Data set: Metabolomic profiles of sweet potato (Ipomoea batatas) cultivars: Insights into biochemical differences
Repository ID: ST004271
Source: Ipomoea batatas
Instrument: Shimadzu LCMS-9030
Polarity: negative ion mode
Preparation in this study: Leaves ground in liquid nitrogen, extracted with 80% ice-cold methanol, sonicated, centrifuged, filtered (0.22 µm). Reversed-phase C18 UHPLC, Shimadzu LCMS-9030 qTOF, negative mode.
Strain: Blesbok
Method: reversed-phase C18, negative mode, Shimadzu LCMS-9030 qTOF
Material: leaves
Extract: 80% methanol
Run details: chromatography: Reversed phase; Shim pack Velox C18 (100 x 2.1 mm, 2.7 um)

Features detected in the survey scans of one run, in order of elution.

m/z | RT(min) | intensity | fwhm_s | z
482.2223 | 7.43 | 1.0e3 | 3 | -
446.9433 | 7.43 | 9.1e2 | 2 | -
481.6003 | 7.44 | 2.0e3 | 2 | -
445.8564 | 7.44 | 1.9e3 | 3 | -
579.1903 | 7.44 | 1.5e3 | 3 | -
446.8040 | 7.44 | 1.4e3 | 8 | 1
446.4947 | 7.44 | 1.4e3 | 11 | -
914.4673 | 7.44 | 1.4e3 | 8 | -
482.7773 | 7.44 | 1.2e3 | 9 | -
446.4207 | 7.44 | 9.8e2 | 7 | -
447.1462 | 7.44 | 8.6e2 | 9 | -
445.5741 | 7.44 | 1.9e3 | 2 | -
446.0434 | 7.44 | 1.9e3 | 2 | -
476.2053 | 7.44 | 1.8e3 | 2 | -
583.1865 | 7.44 | 1.7e3 | 9 | 1
278.1557 | 7.44 | 1.6e3 | 4 | -
482.8017 | 7.44 | 1.4e3 | 7 | 1
578.2072 | 7.44 | 1.3e3 | 8 | -
482.8876 | 7.44 | 9.1e2 | 7 | 3
916.5075 | 7.44 | 8.9e2 | 4 | -
445.7890 | 7.44 | 2.3e3 | 2 | -
446.3901 | 7.44 | 1.8e3 | 8 | -
564.1368 | 7.44 | 1.8e3 | 8 | -
446.6000 | 7.44 | 1.5e3 | 11 | -
445.7430 | 7.44 | 1.5e3 | 7 | -
446.6978 | 7.44 | 1.4e3 | 10 | -
986.5085 | 7.44 | 1.1e3 | 7 | -
447.0688 | 7.44 | 1.1e3 | 9 | -
923.5211 | 7.44 | 8.6e2 | 5 | -
447.5813 | 7.44 | 8.3e2 | 5 | -
481.8421 | 7.45 | 1.5e3 | 1 | -
476.5114 | 7.45 | 1.1e3 | 2 | -
446.0058 | 7.45 | 1.0e3 | 2 | -
482.4595 | 7.45 | 8.6e2 | 5 | -
595.4353 | 7.45 | 1.7e3 | 3 | -
556.1622 | 7.45 | 1.7e3 | 1 | -
446.7470 | 7.45 | 1.6e3 | 10 | -
543.1680 | 7.45 | 1.5e3 | 7 | -
482.6753 | 7.45 | 1.2e3 | 8 | -
958.5448 | 7.46 | 3.2e3 | 7 | -
481.4890 | 7.46 | 2.0e3 | 4 | -
555.4008 | 7.46 | 1.5e3 | 17 | -
445.5452 | 7.46 | 1.5e3 | 6 | -
482.5945 | 7.46 | 1.1e3 | 8 | -
445.4503 | 7.46 | 1.1e3 | 10 | -
585.1561 | 7.46 | 1.1e3 | 9 | -
447.6102 | 7.46 | 9.6e2 | 8 | -
446.4466 | 7.46 | 9.6e2 | 6 | -
566.1348 | 7.46 | 9.5e2 | 7 | -
556.0432 | 7.46 | 8.9e2 | 2 | -
482.9532 | 7.46 | 8.6e2 | 8 | -
446.7743 | 7.46 | 1.2e3 | 9 | -
482.3540 | 7.46 | 1.2e3 | 3 | 2
556.7766 | 7.46 | 1.2e3 | 1 | -
557.3917 | 7.46 | 1.1e3 | 5 | -
482.0371 | 7.46 | 1.0e3 | 4 | -
447.6945 | 7.46 | 9.1e2 | 3 | -
483.1962 | 7.46 | 9.0e2 | 6 | -
446.9190 | 7.46 | 8.3e2 | 7 | -
446.3763 | 7.46 | 2.8e3 | 2 | -
448.2458 | 7.46 | 2.7e3 | 12 | -
557.4176 | 7.46 | 1.5e3 | 6 | -
446.5719 | 7.46 | 1.4e3 | 11 | -
476.3857 | 7.46 | 1.2e3 | 3 | -
445.7112 | 7.46 | 1.2e3 | 6 | -
893.4882 | 7.46 | 1.1e3 | 4 | -
446.3277 | 7.46 | 1.1e3 | 1 | -
556.4078 | 7.47 | 2.2e3 | 5 | -
445.6830 | 7.47 | 1.9e3 | 5 | -
445.6037 | 7.47 | 1.4e3 | 5 | -
481.7145 | 7.47 | 1.0e3 | 2 | -
481.4618 | 7.47 | 9.8e2 | 1 | 3
445.4176 | 7.47 | 9.6e2 | 7 | -
445.9605 | 7.47 | 1.8e3 | 2 | -
481.7332 | 7.47 | 1.8e3 | 3 | -
556.9737 | 7.47 | 1.2e3 | 5 | -
447.0991 | 7.47 | 1.1e3 | 3 | -
557.0343 | 7.47 | 9.2e2 | 8 | -
446.8674 | 7.47 | 8.5e2 | 10 | -
548.1677 | 7.47 | 8.4e2 | 9 | -
481.4967 | 7.48 | 2.2e3 | 2 | -
927.5026 | 7.48 | 2.0e3 | 5 | -
482.4119 | 7.48 | 1.9e3 | 3 | -
446.5220 | 7.48 | 1.4e3 | 8 | -
556.9192 | 7.48 | 1.4e3 | 3 | -
595.1641 | 7.48 | 1.3e3 | 2 | -
556.1514 | 7.48 | 2.8e3 | 2 | -
445.8214 | 7.48 | 2.0e3 | 2 | -
556.2299 | 7.48 | 1.7e3 | 3 | -
445.5508 | 7.48 | 1.7e3 | 3 | -
446.6728 | 7.48 | 1.5e3 | 11 | 3
477.3999 | 7.48 | 1.4e3 | 3 | -
446.1713 | 7.48 | 1.2e3 | 3 | -
556.7484 | 7.48 | 9.4e2 | 7 | -
557.1392 | 7.48 | 9.1e2 | 7 | -
557.9701 | 7.48 | 8.4e2 | 3 | -
556.0214 | 7.48 | 2.0e3 | 2 | -
555.5916 | 7.48 | 1.4e3 | 1 | -
695.2099 | 7.48 | 1.2e3 | 5 | -
445.6511 | 7.48 | 1.1e3 | 4 | -
556.8891 | 7.48 | 1.1e3 | 6 | -
446.8954 | 7.48 | 1.1e3 | 6 | -
625.2756 | 7.48 | 1.0e3 | 11 | -
556.9446 | 7.48 | 1.0e3 | 7 | 2
481.6005 | 7.48 | 9.3e2 | 4 | -
557.0721 | 7.48 | 9.3e2 | 8 | -
557.1078 | 7.48 | 9.2e2 | 4 | 3
655.2111 | 7.48 | 8.4e2 | 8 | -
555.5371 | 7.49 | 2.3e3 | 5 | -
481.8884 | 7.49 | 1.4e3 | 2 | -
445.7596 | 7.49 | 1.4e3 | 3 | -
445.9544 | 7.49 | 1.4e3 | 2 | -
447.0356 | 7.49 | 9.4e2 | 11 | -
447.2040 | 7.49 | 8.3e2 | 8 | -
555.8210 | 7.49 | 1.5e3 | 2 | -
556.4938 | 7.49 | 1.4e3 | 2 | 2
481.5465 | 7.49 | 1.3e3 | 2 | -
977.3293 | 7.49 | 9.8e2 | 8 | 1
555.7146 | 7.49 | 1.5e3 | 1 | -
481.9992 | 7.49 | 1.4e3 | 2 | -
446.6468 | 7.49 | 1.4e3 | 8 | -
482.1711 | 7.49 | 1.4e3 | 2 | -
555.8488 | 7.49 | 1.3e3 | 4 | -
556.8083 | 7.49 | 1.0e3 | 6 | -
586.1629 | 7.49 | 1.0e3 | 9 | -
899.3865 | 7.50 | 8.6e2 | 10 | -
556.8612 | 7.50 | 1.1e3 | 5 | -
555.7961 | 7.50 | 8.4e2 | 2 | -
445.9164 | 7.51 | 2.0e3 | 2 | -
446.0679 | 7.51 | 1.7e3 | 1 | -
559.2905 | 7.51 | 1.5e3 | 6 | -
445.6332 | 7.51 | 1.5e3 | 1 | -
556.1212 | 7.51 | 1.4e3 | 1 | -
555.8060 | 7.51 | 1.1e3 | 2 | -
445.5130 | 7.51 | 1.2e3 | 5 | -
482.1973 | 7.51 | 9.0e2 | 3 | -
556.7213 | 7.51 | 8.9e2 | 9 | 2
482.3671 | 7.51 | 1.8e3 | 3 | -
481.8002 | 7.51 | 8.8e2 | 2 | -
445.6194 | 7.52 | 1.7e3 | 2 | -
555.6064 | 7.52 | 1.3e3 | 1 | 1
556.6905 | 7.52 | 9.4e2 | 7 | -
573.2955 | 7.52 | 9.2e2 | 7 | -
565.1959 | 7.52 | 8.6e2 | 8 | -
445.5858 | 7.52 | 2.3e3 | 2 | -
556.0928 | 7.52 | 1.2e3 | 4 | -
446.0361 | 7.52 | 1.0e3 | 4 | -
555.9275 | 7.52 | 1.6e3 | 1 | -
446.0822 | 7.53 | 2.1e3 | 2 | -
555.9798 | 7.53 | 1.7e3 | 3 | -
445.5585 | 7.53 | 1.2e3 | 2 | 3
557.1578 | 7.53 | 1.1e3 | 2 | -
555.6914 | 7.53 | 1.0e3 | 1 | -
481.7300 | 7.53 | 1.4e3 | 2 | 3
557.1888 | 7.53 | 1.1e3 | 2 | -
691.2606 | 7.53 | 1.1e3 | 14 | -
445.4813 | 7.53 | 9.3e2 | 3 | -
476.3824 | 7.53 | 8.9e2 | 1 | -
555.5541 | 7.54 | 2.5e3 | 1 | -
446.1677 | 7.54 | 9.9e2 | 3 | -
353.2491 | 7.54 | 2.5e3 | 5 | -
446.3884 | 7.54 | 1.1e3 | 2 | -
446.1132 | 7.54 | 9.9e2 | 2 | -
445.9882 | 7.54 | 8.4e2 | 4 | -
556.8390 | 7.55 | 1.4e3 | 6 | -
367.2646 | 7.55 | 1.1e3 | 6 | -
556.0729 | 7.55 | 8.7e2 | 3 | 2
445.8435 | 7.55 | 1.5e3 | 3 | -
555.7488 | 7.55 | 1.4e3 | 1 | -
555.8428 | 7.55 | 1.1e3 | 2 | -
277.1199 | 7.55 | 9.9e2 | 2 | -
445.5273 | 7.55 | 9.4e2 | 1 | -
445.4706 | 7.56 | 2.2e3 | 1 | 1
555.2253 | 7.56 | 1.3e3 | 2 | -
555.9079 | 7.56 | 9.6e2 | 1 | -
446.3566 | 7.56 | 3.0e3 | 2 | -
445.4636 | 7.56 | 1.6e3 | 3 | 2
445.5953 | 7.56 | 1.1e3 | 1 | -
555.8232 | 7.56 | 8.9e2 | 2 | -
556.1574 | 7.56 | 2.0e3 | 3 | -
624.2768 | 7.57 | 2.3e3 | 13 | -
636.2563 | 7.57 | 2.7e3 | 6 | -
482.3688 | 7.57 | 9.4e2 | 1 | -
556.4154 | 7.58 | 2.3e3 | 2 | -
556.1656 | 7.58 | 1.8e3 | 2 | -
445.7540 | 7.58 | 1.4e3 | 3 | -
556.0615 | 7.58 | 1.1e3 | 2 | -
556.5279 | 7.58 | 1.1e3 | 2 | -
556.2066 | 7.58 | 9.7e2 | 1 | -
445.6972 | 7.58 | 1.8e3 | 2 | -
556.9684 | 7.58 | 8.7e2 | 2 | -
581.2116 | 7.58 | 2.4e3 | 4 | -
445.4708 | 7.58 | 1.6e3 | 1 | -
555.7941 | 7.58 | 1.1e3 | 3 | -
556.4484 | 7.59 | 1.2e3 | 2 | -
445.7637 | 7.59 | 9.9e2 | 2 | -
637.2597 | 7.59 | 8.6e2 | 7 | -
649.1983 | 7.59 | 1.0e3 | 7 | -
481.9404 | 7.59 | 9.2e2 | 2 | -
445.9539 | 7.59 | 1.7e3 | 2 | -
